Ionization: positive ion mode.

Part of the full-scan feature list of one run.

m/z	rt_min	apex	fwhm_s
111.979	6.19	3.6e1	4
186.954	6.20	9.5e1	49
143.038	6.21	3.5e1	19
111.979	6.25	3.5e1	5
544.184	6.27	3.1e1	3
544.188	6.33	4.5e1	5
191.141	6.33	4.7e1	3
596.090	6.33	4.3e1	9
543.182	6.35	1.3e2	10
597.106	6.37	3.3e1	3
525.173	6.38	7.8e1	8
111.982	6.38	3.8e1	19
342.254	6.42	3.1e1	8
559.179	6.44	3.2e1	9
128.950	6.63	8.3e1	106
102.015	6.67	5.8e1	7
159.967	6.68	3.2e1	6
130.006	6.75	8.2e1	139
102.012	6.78	5.5e1	29
154.989	6.80	4.4e1	14
159.962	6.81	3.4e1	8
169.973	6.85	3.5e1	12
182.979	6.86	3.2e1	11
143.038	6.91	3.4e1	46
111.984	6.93	3.7e1	10
154.983	6.93	4.7e1	7
169.973	6.94	3.2e1	12
154.989	7.05	5.4e1	6
154.987	7.11	5.1e1	10
169.977	7.14	3.3e1	10
182.976	7.18	4.1e1	8
159.965	7.18	3.7e1	6
163.037	7.19	4.0e1	10
158.000	7.21	1.2e2	360
141.958	7.31	8.0e1	111
102.010	7.33	4.6e1	13
102.013	7.40	5.1e1	13
169.975	7.41	3.3e1	8
182.979	7.42	3.5e1	4
159.961	7.45	3.1e1	16
